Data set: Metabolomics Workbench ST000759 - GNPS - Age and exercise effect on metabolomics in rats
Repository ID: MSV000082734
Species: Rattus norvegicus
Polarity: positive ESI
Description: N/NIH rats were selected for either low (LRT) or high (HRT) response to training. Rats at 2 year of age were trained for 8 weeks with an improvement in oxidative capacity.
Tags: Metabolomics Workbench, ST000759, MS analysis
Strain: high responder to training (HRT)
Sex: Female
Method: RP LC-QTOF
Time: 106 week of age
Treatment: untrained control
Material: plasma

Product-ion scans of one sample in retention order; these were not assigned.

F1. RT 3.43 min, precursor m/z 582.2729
565.240  1.000
509.183  0.307
582.273  0.194
453.123  0.078
223.052  0.068
279.115  0.048
397.060  0.034

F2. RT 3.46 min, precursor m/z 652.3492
652.348  1.000
88.114  0.203
635.322  0.045
368.277  0.022
413.283  0.015
592.169  0.013
616.179  0.011
262.117  0.010
635.370  0.008
261.104  0.007
368.251  0.006
367.280  0.006

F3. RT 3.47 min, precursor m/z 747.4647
618.313  1.000
747.463  0.526
562.250  0.411
506.185  0.403
674.377  0.401
730.436  0.256
276.097  0.193
177.090  0.133
438.202  0.122
600.304  0.094
382.137  0.080
178.094  0.078
400.148  0.056
456.207  0.048

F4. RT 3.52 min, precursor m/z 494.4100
494.413  1.000
102.129  0.637
103.131  0.263
477.307  0.078
88.113  0.070
391.344  0.057
407.240  0.050
104.134  0.038
434.024  0.029
476.345  0.027
421.251  0.025
104.071  0.022
324.226  0.022
103.088  0.021

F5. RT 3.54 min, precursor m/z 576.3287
531.270  1.000
576.328  0.837
119.085  0.188
397.198  0.113
133.065  0.068
559.465  0.047
263.124  0.037
243.103  0.035
559.319  0.031

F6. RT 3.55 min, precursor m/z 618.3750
618.374  1.000
88.112  0.265
531.265  0.022
559.175  0.016
531.293  0.009
88.082  0.008

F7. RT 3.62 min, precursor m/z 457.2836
457.284  1.000
323.224  0.938
397.292  0.878
337.236  0.214
173.043  0.140
285.165  0.094
155.030  0.080
401.227  0.036

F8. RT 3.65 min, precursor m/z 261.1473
98.978  1.000
99.978  0.681
139.002  0.669
159.033  0.572
220.064  0.449
139.999  0.448
160.035  0.383
141.044  0.270
201.097  0.215
141.005  0.180
141.037  0.135
73.038  0.065

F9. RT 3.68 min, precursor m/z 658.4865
658.485  1.000
177.090  0.243
459.264  0.045
133.066  0.026

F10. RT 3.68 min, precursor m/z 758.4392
758.436  1.000
184.072  0.661
414.270  0.230
88.112  0.129
741.463  0.103
676.262  0.074
358.307  0.071

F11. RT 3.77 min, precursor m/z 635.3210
635.323  1.000
579.260  0.224
523.199  0.134
467.139  0.056
219.174  0.047
626.973  0.034
575.316  0.028
361.090  0.027
271.206  0.026
411.071  0.021
279.104  0.018
335.169  0.016
163.113  0.015
250.176  0.015

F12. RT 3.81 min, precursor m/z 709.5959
425.310  1.000
709.587  0.511
692.561  0.272
175.132  0.078
233.175  0.075
117.092  0.048

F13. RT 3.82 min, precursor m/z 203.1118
143.057  1.000
83.001  0.621
101.008  0.355
101.955  0.052
79.059  0.045
143.017  0.031

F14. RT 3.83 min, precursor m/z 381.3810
381.384  1.000
336.332  0.121
260.956  0.113
172.942  0.101
196.128  0.074
195.124  0.061
298.159  0.061
280.092  0.059
260.934  0.057
214.977  0.051
364.224  0.050
339.206  0.048
88.114  0.045
269.171  0.043

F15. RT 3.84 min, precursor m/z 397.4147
88.111  1.000
285.166  0.587
155.031  0.552
173.042  0.527
310.308  0.343
337.311  0.102
133.065  0.086
83.050  0.076
323.229  0.067
109.104  0.058
100.113  0.056
216.947  0.055

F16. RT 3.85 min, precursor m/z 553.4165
553.413  1.000
475.327  0.093
59.063  0.079
471.301  0.050
149.032  0.038
535.207  0.036
493.238  0.033
83.086  0.028
184.074  0.021
493.351  0.017

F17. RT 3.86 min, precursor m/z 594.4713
594.473  1.000
534.332  0.407
100.114  0.158
487.050  0.134
473.272  0.106
414.265  0.099
576.438  0.087
559.483  0.057
102.126  0.037

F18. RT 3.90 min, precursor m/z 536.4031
536.409  1.000
88.113  0.294
281.051  0.263
399.046  0.106
476.307  0.103
147.062  0.062
519.230  0.052
363.172  0.050
146.154  0.050
419.220  0.046
297.290  0.039
503.121  0.038
207.024  0.033
483.248  0.025

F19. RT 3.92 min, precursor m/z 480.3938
480.392  1.000
88.113  0.849
89.116  0.323
445.366  0.106
90.117  0.026

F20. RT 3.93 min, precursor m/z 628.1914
371.100  1.000
355.069  0.912
628.188  0.734
445.117  0.319
223.064  0.236
266.999  0.202
281.050  0.181
341.017  0.173
429.084  0.130
593.157  0.076
297.082  0.066
207.032  0.047
241.072  0.037
611.151  0.036

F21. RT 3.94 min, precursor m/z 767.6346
483.351  1.000
767.632  0.682
750.607  0.336
175.131  0.078
233.174  0.056
117.091  0.041
291.215  0.040

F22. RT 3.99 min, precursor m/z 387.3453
327.076  1.000
369.339  0.813
173.130  0.448
85.067  0.292
339.336  0.203
369.245  0.141
326.997  0.133
327.317  0.133
59.063  0.113
215.136  0.108
351.302  0.103
285.276  0.093
88.116  0.069
326.914  0.066

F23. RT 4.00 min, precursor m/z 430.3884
430.386  1.000
297.277  0.185
174.148  0.078
412.372  0.020
156.134  0.018
88.116  0.011
395.345  0.008
413.351  0.008
116.107  0.007
253.249  0.006
98.099  0.006

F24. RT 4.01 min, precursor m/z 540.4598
102.129  1.000
327.204  0.307
480.376  0.241
523.458  0.134
283.056  0.099
413.292  0.089
372.964  0.057
372.981  0.057
283.038  0.049
88.115  0.040

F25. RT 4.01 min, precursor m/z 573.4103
573.411  1.000
161.134  0.165
59.063  0.106
415.266  0.075
133.099  0.049
414.281  0.047
513.324  0.042
119.088  0.032
453.230  0.029
133.065  0.027
513.179  0.026
413.262  0.023
179.090  0.018
439.248  0.014

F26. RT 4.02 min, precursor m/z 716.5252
716.525  1.000
177.092  0.167
699.371  0.085
326.339  0.068
503.275  0.049
391.290  0.033
565.286  0.030
391.273  0.029
149.022  0.028
573.386  0.020
119.084  0.019
617.177  0.015
431.221  0.012
656.321  0.010

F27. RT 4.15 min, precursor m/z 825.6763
541.391  1.000
825.672  0.716
808.645  0.364
175.131  0.072
233.174  0.060
291.216  0.043
117.091  0.034
349.258  0.031

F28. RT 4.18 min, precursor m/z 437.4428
392.286  1.000
149.023  0.665
150.026  0.287
88.113  0.184
437.449  0.147
167.033  0.137
280.163  0.116
279.160  0.066
391.283  0.061
168.037  0.052
377.325  0.047
350.341  0.044
262.149  0.033
113.133  0.032

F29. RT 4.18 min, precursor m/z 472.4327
352.259  1.000
472.434  0.430
102.127  0.366
414.269  0.271
412.280  0.238
351.256  0.231
413.267  0.161
457.282  0.087
227.203  0.043
100.113  0.042
455.359  0.040
412.320  0.031

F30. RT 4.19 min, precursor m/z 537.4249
537.426  1.000
417.278  0.351
433.286  0.246
59.063  0.190
477.286  0.133
504.098  0.132
375.254  0.104
433.258  0.088
417.295  0.083
391.251  0.080
281.044  0.079
477.202  0.077
477.217  0.074
519.446  0.061

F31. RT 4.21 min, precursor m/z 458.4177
88.113  1.000
458.417  0.955
398.296  0.582
285.165  0.161
315.187  0.124
286.171  0.119
173.036  0.079
398.274  0.078
441.374  0.063
423.373  0.062
191.176  0.055
174.039  0.053
121.066  0.044

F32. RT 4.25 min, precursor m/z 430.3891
430.388  1.000
297.278  0.130
174.148  0.112
156.138  0.035
412.381  0.009
98.097  0.009
88.114  0.007
116.107  0.006
102.131  0.006

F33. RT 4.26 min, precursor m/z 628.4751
177.090  1.000
569.354  0.552
611.427  0.186
415.233  0.178
133.064  0.066
104.107  0.057
611.466  0.046
355.072  0.043
119.086  0.035
423.375  0.030

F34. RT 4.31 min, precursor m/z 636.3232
619.291  1.000
636.319  0.149
589.282  0.108

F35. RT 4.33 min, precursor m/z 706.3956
706.393  1.000
413.265  0.154
88.112  0.151
184.072  0.105
689.496  0.062
646.306  0.060
688.498  0.049
646.285  0.043
316.195  0.036
662.246  0.035
644.382  0.034
689.424  0.027
670.368  0.026
646.219  0.026

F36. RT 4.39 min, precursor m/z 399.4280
88.113  1.000
399.425  0.338
339.344  0.284
299.161  0.245
199.070  0.152
338.971  0.080
382.371  0.079
381.310  0.079
312.321  0.061
338.337  0.042
339.166  0.038

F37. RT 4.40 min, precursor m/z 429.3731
429.373  1.000
411.384  0.076
393.368  0.066
411.366  0.065
109.102  0.048
165.090  0.048
88.115  0.040
369.128  0.035
184.066  0.022
383.322  0.018
295.189  0.016
102.129  0.015
175.110  0.015
105.073  0.014

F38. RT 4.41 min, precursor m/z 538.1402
223.063  1.000
281.050  0.961
207.033  0.579
521.118  0.528
297.081  0.195
299.058  0.176
503.096  0.099
415.034  0.078
360.317  0.075
283.023  0.044
503.115  0.038
265.018  0.036
451.269  0.034

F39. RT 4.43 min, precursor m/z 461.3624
461.362  1.000
443.352  0.808
419.348  0.289
177.056  0.222
360.321  0.211
149.059  0.125
179.074  0.069
360.342  0.045
419.311  0.044
444.310  0.038
373.237  0.035
205.079  0.026

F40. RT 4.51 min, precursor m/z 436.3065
436.312  1.000
376.286  0.633
149.023  0.390
391.282  0.377
279.157  0.075
167.032  0.067
374.276  0.065
261.148  0.033
419.163  0.032
419.311  0.025
71.086  0.023

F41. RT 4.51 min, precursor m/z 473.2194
417.159  1.000
473.219  0.512
147.020  0.124
413.265  0.096
361.097  0.086
165.031  0.044
229.003  0.039
305.033  0.038
147.117  0.034
210.992  0.031

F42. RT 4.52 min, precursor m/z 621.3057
621.307  1.000
509.183  0.205
565.244  0.139
453.121  0.058
335.176  0.039
223.052  0.036
279.114  0.034
271.206  0.022
433.152  0.018
215.140  0.013
377.087  0.009
397.068  0.008
297.124  0.008
241.193  0.007

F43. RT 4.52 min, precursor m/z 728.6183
391.284  1.000
149.022  0.405
279.159  0.132
167.033  0.112
261.148  0.037

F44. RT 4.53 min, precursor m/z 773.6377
436.309  1.000
773.635  0.541
184.073  0.291
435.397  0.129
436.407  0.097
376.288  0.080
185.075  0.043
219.170  0.036
436.427  0.035
755.553  0.033

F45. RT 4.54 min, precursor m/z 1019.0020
344.349  1.000
681.679  0.925
1019.010  0.445
628.291  0.056
397.288  0.056
343.351  0.048

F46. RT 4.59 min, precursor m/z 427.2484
427.249  1.000
179.000  0.212
164.984  0.110
247.062  0.108
261.080  0.038
88.114  0.036
329.142  0.025
180.978  0.025
194.998  0.017
263.063  0.013
409.375  0.011
262.983  0.011
118.998  0.007
205.015  0.007

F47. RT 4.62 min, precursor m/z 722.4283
722.425  1.000
102.129  0.336
621.307  0.159
100.113  0.012
509.183  0.011

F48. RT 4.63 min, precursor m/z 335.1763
335.176  1.000
271.206  0.196
279.117  0.165
149.022  0.138
243.173  0.123
223.051  0.071
256.964  0.049
281.124  0.045
193.039  0.040
159.083  0.035
57.076  0.035
265.135  0.031
252.163  0.024
228.154  0.023

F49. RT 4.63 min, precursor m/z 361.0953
361.098  1.000
240.985  0.261
305.033  0.238
223.050  0.233
215.138  0.117
279.117  0.097
301.041  0.096
147.021  0.092
205.043  0.070
287.022  0.066
98.975  0.058
159.080  0.058
249.060  0.052
164.081  0.050

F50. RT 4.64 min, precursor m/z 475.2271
419.163  1.000
475.226  0.625
418.160  0.257
363.104  0.073
147.020  0.071
362.101  0.044
417.156  0.043

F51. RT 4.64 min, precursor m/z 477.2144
417.158  1.000
335.176  0.543
361.095  0.356
279.113  0.274
271.205  0.189
223.051  0.160
305.033  0.152
215.143  0.108
477.217  0.071
243.174  0.037
213.164  0.034

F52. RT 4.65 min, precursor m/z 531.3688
531.362  1.000
59.064  0.139
489.205  0.128
377.087  0.102
377.102  0.097
433.156  0.094
147.021  0.055
514.264  0.049
119.087  0.043
165.090  0.035
321.035  0.032
88.118  0.025
133.068  0.025
496.291  0.024

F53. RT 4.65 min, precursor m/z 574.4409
574.433  1.000
102.128  0.366
557.321  0.328
501.271  0.177
473.310  0.149
539.441  0.147
271.210  0.073
413.285  0.045
100.115  0.041
557.350  0.036
556.440  0.036
521.434  0.035
455.332  0.022
60.085  0.019

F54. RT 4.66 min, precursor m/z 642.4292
625.318  1.000
569.256  0.130
513.193  0.101
512.191  0.094
568.255  0.044
624.313  0.040

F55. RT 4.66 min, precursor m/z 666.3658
621.308  1.000
666.365  0.946
509.183  0.116
565.246  0.090
453.121  0.030

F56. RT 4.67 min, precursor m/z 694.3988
694.395  1.000
579.533  0.156
621.307  0.113
74.098  0.093
509.187  0.015
565.248  0.010
692.180  0.006
677.502  0.005

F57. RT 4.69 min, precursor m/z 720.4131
720.411  1.000
100.114  0.119
621.307  0.102
718.116  0.009
83.087  0.009
509.183  0.007
565.245  0.006

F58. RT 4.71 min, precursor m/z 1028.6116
621.309  1.000
638.336  0.346
1028.605  0.132
565.246  0.082
509.183  0.051

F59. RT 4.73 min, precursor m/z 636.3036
621.309  1.000
619.293  0.712
565.221  0.297
565.246  0.135
509.180  0.094
430.363  0.083
507.162  0.075
337.154  0.073
522.955  0.046
619.461  0.033
563.253  0.032
534.990  0.031
509.143  0.030
509.203  0.030

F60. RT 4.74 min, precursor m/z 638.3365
621.305  1.000
565.243  0.393
509.181  0.281
335.175  0.145
453.119  0.121
271.205  0.098
279.113  0.091
638.332  0.085
223.051  0.065
622.748  0.053
215.143  0.048
623.128  0.046
622.353  0.044
622.945  0.044
